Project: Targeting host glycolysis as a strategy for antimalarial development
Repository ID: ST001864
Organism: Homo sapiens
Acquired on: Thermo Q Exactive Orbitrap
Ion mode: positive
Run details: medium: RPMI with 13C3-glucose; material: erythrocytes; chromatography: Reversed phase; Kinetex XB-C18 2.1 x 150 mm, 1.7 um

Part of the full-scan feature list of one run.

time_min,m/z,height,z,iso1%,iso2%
0.98,151.035,1.1e7,1,4,15
0.98,100.025,5.3e6,1,2,15
0.98,157.084,2.3e6,1,6,-
0.98,105.004,2.0e6,1,14,16
0.98,129.020,1.8e6,1,8,-
0.98,152.036,1.3e6,1,10,6
0.98,73.533,1.2e6,-,-,-
0.98,146.030,1.1e6,1,13,15
0.98,118.035,1.1e6,1,13,18
0.98,101.026,6.8e5,1,10,-
0.98,111.010,6.2e5,-,-,-
0.98,80.949,4.4e5,-,-,-
0.99,82.538,1.4e7,1,1,-
0.99,146.165,5.9e6,1,8,-
0.99,112.896,4.7e6,-,-,-
0.99,83.537,2.3e6,-,-,-
0.99,129.139,2.3e6,1,8,-
0.99,133.097,2.2e6,1,5,-
0.99,83.038,1.9e6,-,-,-
0.99,147.113,1.8e6,1,7,-
0.99,114.893,1.3e6,-,-,-
0.99,96.922,1.2e6,-,-,-
0.99,79.019,1.0e6,-,-,-
0.99,112.113,1.0e6,-,-,-
0.99,83.040,9.8e5,-,-,-
0.99,215.223,8.9e5,1,13,-
0.99,242.000,6.5e5,1,24,25
0.99,122.058,5.3e5,-,-,-
0.99,218.984,4.1e5,1,23,29
1.00,203.223,7.2e6,1,11,-
1.00,94.046,6.0e6,-,-,-
1.00,123.041,4.9e6,1,4,14
1.00,141.051,1.0e6,1,14,15
1.00,130.087,9.3e5,1,7,-
1.00,95.045,8.4e5,-,-,-
1.00,94.546,6.8e5,-,-,-
1.00,124.042,6.0e5,-,-,-
1.00,94.548,4.4e5,-,-,-
1.01,122.925,1.4e7,-,-,-
1.01,91.543,4.6e5,-,-,-
1.02,204.957,3.7e5,-,-,-
1.04,101.004,2.1e6,-,-,-
1.04,248.871,1.3e6,-,-,-
1.04,320.866,1.2e6,1,15,34
1.04,304.892,1.1e6,1,15,28
1.04,288.918,9.1e5,1,14,18
1.04,250.868,5.8e5,-,-,-
1.04,232.897,5.8e5,-,-,-
1.04,236.905,5.6e5,-,-,-
1.04,88.024,4.4e5,-,-,-
1.04,372.880,4.1e5,-,-,-
1.04,272.945,3.8e5,-,-,-
1.05,456.842,4.0e5,-,-,-
1.05,440.868,3.8e5,-,-,-
1.06,264.845,3.0e6,-,-,-
1.06,266.842,1.5e6,-,-,-
1.06,400.820,4.4e5,-,-,-
1.07,317.115,3.7e6,-,-,-
1.07,90.977,2.5e6,-,-,-
1.07,301.141,1.6e6,1,20,-
1.07,280.819,4.7e5,-,-,-
1.07,468.807,4.2e5,-,-,-
1.08,189.160,2.6e6,1,11,-
1.08,287.162,1.5e6,-,-,-
1.08,226.952,1.5e6,-,-,-
1.08,357.250,8.4e5,1,19,-
1.08,378.901,7.4e5,-,-,-
1.08,158.964,6.8e5,-,-,-
1.08,177.061,5.9e5,-,-,-
1.08,446.888,4.8e5,-,-,-
1.08,484.781,4.8e5,-,-,-
1.08,416.794,4.8e5,-,-,-
1.08,155.079,4.0e5,-,-,-
1.08,500.755,3.9e5,-,-,-
1.09,122.925,3.3e7,1,1,15
1.09,274.873,1.9e7,1,4,21
1.09,258.900,1.3e7,1,4,14
1.09,290.847,8.4e6,1,4,29
1.09,242.926,6.4e6,1,4,7
1.09,206.886,6.2e6,1,3,24
1.09,190.912,6.0e6,1,2,15
1.09,410.848,3.9e6,1,6,20
1.09,426.822,3.8e6,1,5,29
1.09,494.810,3.7e6,1,7,26
1.09,342.861,3.0e6,1,5,22
1.09,478.836,2.9e6,1,7,21
1.09,510.784,2.6e6,1,7,35
1.09,394.875,2.3e6,1,5,15
1.09,358.835,2.2e6,-,-,-
1.09,106.951,2.2e6,-,-,-
1.09,326.887,1.9e6,-,-,-
1.09,562.797,1.8e6,1,9,28
1.09,442.796,1.8e6,-,-,-
1.09,174.938,1.6e6,-,-,-
1.09,578.771,1.6e6,1,8,36
1.09,462.862,1.5e6,1,7,13
1.09,646.759,1.3e6,1,10,36
1.09,546.824,1.2e6,-,-,-
1.09,630.785,1.2e6,-,-,-
1.09,526.758,1.1e6,-,-,-
1.09,193.035,9.6e5,-,-,-
1.09,662.733,9.5e5,-,-,-
1.09,714.746,9.3e5,1,13,38
1.09,209.009,8.7e5,-,-,-
1.09,594.745,8.3e5,-,-,-
1.09,730.720,7.8e5,1,17,47
1.09,614.811,7.1e5,-,-,-
1.09,698.772,6.8e5,-,-,-
1.09,444.794,6.7e5,-,-,-
1.09,798.707,6.3e5,-,-,-
1.09,530.850,6.0e5,-,-,-
1.09,782.734,5.9e5,-,-,-
1.09,360.833,5.8e5,-,-,-
1.09,310.913,5.6e5,-,-,-
1.09,746.694,5.5e5,-,-,-
1.09,814.682,5.0e5,-,-,-
1.09,664.731,4.6e5,-,-,-
1.09,528.756,4.6e5,-,-,-
1.09,678.707,4.3e5,-,-,-
1.09,766.760,4.1e5,-,-,-
1.09,682.798,4.0e5,-,-,-
1.09,235.057,3.9e5,-,-,-
1.09,866.695,3.8e5,-,-,-
1.09,344.984,3.7e5,-,-,-
1.09,596.743,3.7e5,-,-,-
1.09,850.721,3.7e5,-,-,-
1.10,318.119,6.7e5,-,-,-
1.10,116.978,4.4e5,-,-,-
1.11,534.954,2.3e6,-,-,-
1.11,602.942,1.6e6,-,-,-
1.11,173.058,1.4e6,-,-,-
1.11,618.916,1.4e6,-,-,-
1.11,236.080,1.3e6,-,-,-
1.11,686.903,1.3e6,-,-,-
1.11,670.929,1.2e6,-,-,-
1.11,84.912,1.0e6,-,-,-
1.11,586.968,1.0e6,-,-,-
1.11,702.877,9.9e5,-,-,-
1.11,503.006,9.2e5,-,-,-
1.11,200.068,8.7e5,-,-,-
1.11,255.136,7.1e5,-,-,-
1.11,634.889,5.7e5,-,-,-
1.11,419.045,5.5e5,-,-,-
1.11,552.926,4.6e5,-,-,-
1.11,213.075,4.6e5,-,-,-
1.11,688.901,4.3e5,-,-,-
1.11,86.909,4.2e5,-,-,-
1.11,233.079,3.8e5,-,-,-
1.12,315.018,5.1e7,1,8,16
1.12,299.044,4.4e7,1,8,10
1.12,283.070,9.6e6,1,8,5
1.12,383.005,9.2e6,1,9,16
1.12,398.979,6.9e6,1,8,23
1.12,450.993,5.2e6,-,-,-
1.12,367.031,5.2e6,-,-,-
1.12,466.967,4.1e6,-,-,-
1.12,435.019,2.4e6,-,-,-
1.12,518.981,2.0e6,-,-,-
1.12,550.928,1.6e6,-,-,-
1.12,482.941,1.4e6,-,-,-
1.12,351.057,1.3e6,-,-,-
1.12,643.086,1.3e6,-,-,-
1.12,659.060,1.1e6,-,-,-
1.12,468.965,1.1e6,-,-,-
1.12,711.073,8.6e5,-,-,-
1.12,627.112,8.1e5,-,-,-
1.12,452.990,7.9e5,-,-,-
1.12,543.151,6.6e5,-,-,-
1.12,536.952,6.1e5,-,-,-
1.12,319.013,4.4e5,-,-,-
1.13,277.062,2.8e8,1,9,9
1.13,261.088,1.2e8,1,8,4
1.13,104.108,1.4e7,1,6,-
1.13,175.119,5.5e6,1,8,-
1.13,575.099,5.1e6,1,18,18
1.13,591.073,4.0e6,1,20,30
1.13,537.143,3.6e6,1,16,12
1.13,559.125,3.0e6,1,15,-
1.13,553.117,2.3e6,1,23,18
1.13,156.077,1.7e6,-,-,-
1.13,521.169,1.7e6,-,-,-
1.13,179.129,1.6e6,2,22,-
1.13,222.988,1.1e6,-,-,-
1.13,797.223,1.1e6,-,-,-
1.13,281.056,9.8e5,-,-,-
1.13,851.154,6.9e5,-,-,-
1.13,69.265,5.6e5,-,-,-
1.13,265.112,5.0e5,-,-,-
1.13,184.095,4.4e5,-,-,-
1.13,302.115,4.4e5,-,-,-
1.13,198.124,4.2e5,-,-,-
1.14,239.106,8.1e8,1,8,4
1.14,477.205,1.5e8,1,19,8
1.14,515.161,2.1e7,1,21,14
1.14,162.113,1.4e7,1,6,-
1.14,715.304,1.2e7,1,30,15
1.14,499.187,1.2e7,1,18,6
1.14,737.286,6.7e6,1,32,15
1.14,240.104,5.0e6,-,-,-
1.14,170.033,3.7e6,-,-,-
1.14,753.259,3.3e6,1,36,25
1.14,371.196,1.8e6,1,18,-
1.14,775.241,1.5e6,-,-,-
1.14,292.017,1.3e6,-,-,-
1.14,154.059,1.2e6,-,-,-
1.14,759.268,1.0e6,-,-,-
1.14,99.093,9.4e5,-,-,-
1.14,136.048,9.0e5,-,-,-
1.14,207.014,8.8e5,-,-,-
1.14,413.218,8.6e5,-,-,-
1.14,813.196,8.3e5,-,-,-
1.14,206.152,6.1e5,-,-,-
1.14,185.129,5.8e5,-,-,-
1.14,394.175,5.2e5,-,-,-
1.14,152.022,5.0e5,-,-,-
1.14,171.017,4.9e5,-,-,-
1.14,369.217,4.8e5,-,-,-
1.14,297.021,4.8e5,-,-,-
1.14,110.072,4.3e5,-,-,-
1.14,221.095,4.2e5,-,-,-
1.14,119.300,3.7e5,-,-,-
1.15,385.175,3.7e7,1,13,5
1.15,90.056,1.2e7,1,4,-
1.15,133.061,9.5e6,1,4,-
1.15,106.050,8.2e6,1,4,-
1.15,146.118,7.4e6,1,9,-
1.15,185.032,4.1e6,-,-,-
1.15,371.159,3.3e6,1,12,-
1.15,169.059,3.0e6,-,-,-
1.15,76.040,2.4e6,-,-,-
1.15,530.116,2.0e6,1,47,-
1.15,158.961,1.7e6,-,-,-
1.15,407.157,1.4e6,-,-,-
1.15,87.056,1.3e6,-,-,-
1.15,88.040,1.2e6,-,-,-
1.15,295.026,1.1e6,-,-,-
1.15,242.642,1.0e6,2,26,-
1.15,414.202,9.4e5,-,-,-
1.15,293.026,9.4e5,-,-,-
1.15,99.513,9.1e5,-,-,-
1.15,152.038,6.9e5,-,-,-
1.15,93.066,6.8e5,-,-,-
1.15,116.035,5.7e5,-,-,-
1.15,155.043,5.7e5,-,-,-
1.15,186.956,5.2e5,-,-,-
1.15,115.965,4.5e5,-,-,-
1.15,141.959,4.1e5,-,-,-
1.15,151.048,4.1e5,-,-,-
1.15,771.223,4.0e5,-,-,-
1.15,111.021,4.0e5,-,-,-
1.15,237.091,3.9e5,-,-,-
1.15,70.014,3.8e5,-,-,-
1.15,98.513,3.8e5,-,-,-
1.16,132.077,1.9e8,1,0,-
1.16,130.050,5.8e7,1,6,1
1.16,79.022,3.5e7,-,-,-
1.16,120.066,1.2e7,-,-,-
1.16,133.080,8.1e6,1,11,-
1.16,74.061,7.8e6,1,4,-
1.16,84.045,7.6e6,1,5,-
1.16,129.066,7.1e6,1,7,-
1.16,148.080,5.1e6,1,12,-
1.16,370.176,4.8e6,1,13,-
1.16,176.103,4.2e6,-,-,-
1.16,159.077,3.3e6,-,-,-
1.16,102.056,3.2e6,-,-,-
1.16,114.067,2.4e6,-,-,-
1.16,370.164,2.1e6,-,-,-
1.16,133.074,2.0e6,-,-,-
1.16,101.072,1.9e6,-,-,-
1.16,296.066,1.7e6,-,-,-
1.16,280.092,1.0e6,-,-,-
1.16,358.164,7.5e5,-,-,-
1.16,148.074,7.3e5,-,-,-
1.16,230.114,7.1e5,-,-,-
1.16,184.090,6.7e5,-,-,-
1.16,344.149,6.0e5,-,-,-
1.16,214.059,5.9e5,-,-,-
1.16,147.070,5.7e5,-,-,-
1.16,147.083,4.8e5,-,-,-
1.16,148.977,4.3e5,-,-,-
1.16,113.071,3.7e5,-,-,-
1.17,258.110,9.2e6,1,9,-
1.17,156.042,8.6e6,1,5,-
1.17,140.068,5.0e6,-,-,-
1.17,138.055,1.7e6,-,-,-
1.17,184.074,1.6e6,-,-,-
1.17,441.152,1.5e6,-,-,-
1.17,86.061,1.3e6,-,-,-
1.17,104.071,8.5e5,-,-,-
1.17,114.055,8.5e5,-,-,-
1.17,323.145,4.6e5,-,-,-
1.17,371.102,4.3e5,-,-,-
1.18,118.087,1.5e8,1,6,1
1.18,206.063,2.9e7,1,4,1
1.18,203.053,2.6e7,1,7,-
1.18,222.037,1.1e7,1,4,8
1.18,219.027,1.0e7,1,7,7
1.18,386.126,2.6e6,-,-,-
1.18,160.097,2.4e6,-,-,-
1.18,83.061,2.2e6,-,-,-
1.18,249.156,2.1e6,-,-,-
1.18,444.162,1.6e6,-,-,-
1.18,417.056,1.5e6,-,-,-
1.18,320.599,1.4e6,-,-,-
1.18,383.116,1.3e6,-,-,-
1.18,389.136,1.2e6,-,-,-
1.18,126.022,1.2e6,-,-,-
1.18,146.081,1.1e6,-,-,-
1.18,293.086,1.1e6,-,-,-
1.18,299.020,8.6e5,-,-,-
1.18,322.104,8.5e5,-,-,-
1.18,420.066,8.1e5,-,-,-
1.18,296.010,7.8e5,-,-,-
1.18,294.003,7.5e5,-,-,-
1.18,291.581,7.5e5,-,-,-
1.18,329.585,7.4e5,-,-,-
1.18,319.094,7.3e5,-,-,-
1.18,414.046,7.2e5,-,-,-
1.18,328.585,6.8e5,-,-,-
1.18,328.123,6.5e5,-,-,-
1.18,119.084,6.2e5,-,-,-
1.18,85.077,5.8e5,-,-,-
1.18,263.073,5.8e5,-,-,-
1.18,235.165,5.5e5,-,-,-
1.18,191.103,5.1e5,-,-,-
1.18,331.090,5.1e5,-,-,-
1.18,328.079,5.1e5,-,-,-
1.18,302.072,4.8e5,-,-,-
1.18,201.549,4.6e5,-,-,-
1.18,166.053,4.2e5,-,-,-
1.19,116.071,1.0e8,1,6,-
1.19,131.118,9.0e6,-,-,-
1.19,70.066,7.9e6,-,-,-
1.19,138.055,4.4e6,-,-,-
1.19,354.169,2.4e6,-,-,-
1.19,123.056,2.2e6,-,-,-
1.19,81.018,2.2e6,-,-,-
1.19,201.107,2.0e6,-,-,-
1.19,198.097,1.9e6,-,-,-
1.19,85.029,1.7e6,-,-,-
1.19,239.116,1.3e6,-,-,-
1.19,113.964,1.0e6,-,-,-
1.19,188.128,1.0e6,-,-,-
1.19,297.013,8.9e5,-,-,-
1.19,145.050,8.4e5,-,-,-
1.19,175.108,7.7e5,-,-,-
1.19,472.081,7.0e5,-,-,-
1.19,97.029,6.9e5,-,-,-
1.19,127.039,6.8e5,-,-,-
1.19,86.033,6.6e5,-,-,-
1.19,180.087,6.1e5,-,-,-
1.19,199.169,5.9e5,-,-,-
1.19,348.111,5.6e5,-,-,-
1.19,163.039,5.3e5,-,-,-
1.19,327.994,5.2e5,-,-,-
1.19,230.567,5.2e5,-,-,-
1.19,101.060,4.9e5,-,-,-
1.19,149.060,4.6e5,-,-,-
1.19,163.075,4.6e5,-,-,-
1.19,115.076,4.5e5,-,-,-
1.19,233.982,4.5e5,-,-,-
1.19,80.021,4.1e5,-,-,-
1.19,112.062,3.9e5,-,-,-
1.19,99.045,3.8e5,-,-,-
1.19,109.102,3.8e5,-,-,-
1.19,100.039,3.8e5,-,-,-
1.21,144.102,3.0e7,-,-,-
1.21,149.024,3.2e6,-,-,-
1.21,113.108,2.1e6,-,-,-
1.21,533.125,8.5e5,-,-,-
1.21,475.091,8.0e5,-,-,-
1.21,260.053,6.9e5,-,-,-
1.21,135.102,6.7e5,-,-,-
1.21,111.117,5.9e5,-,-,-
1.21,80.050,4.8e5,-,-,-
1.21,349.616,4.7e5,-,-,-
1.21,236.992,4.4e5,-,-,-
1.21,496.178,3.8e5,-,-,-
1.22,160.133,1.1e7,1,9,-
1.22,186.113,2.2e6,-,-,-
1.22,134.027,1.8e6,-,-,-
1.22,386.160,8.4e5,-,-,-
1.22,173.129,3.8e5,-,-,-
1.23,123.056,5.4e7,1,6,-
1.23,204.123,5.4e7,1,10,-
1.23,182.081,5.2e7,1,10,-
1.23,241.155,3.7e7,1,14,-
1.23,72.082,2.5e7,1,4,-
1.23,136.076,2.2e7,-,-,-
1.23,229.155,2.0e7,1,10,-
1.23,218.139,1.6e7,-,-,-
1.23,165.055,1.2e7,-,-,-
1.23,123.044,9.5e6,-,-,-
1.23,375.224,8.0e6,-,-,-
1.23,133.032,7.6e6,-,-,-
1.23,192.160,6.8e6,-,-,-
1.23,230.096,5.5e6,-,-,-
1.23,262.128,4.5e6,-,-,-
1.23,147.044,4.5e6,-,-,-
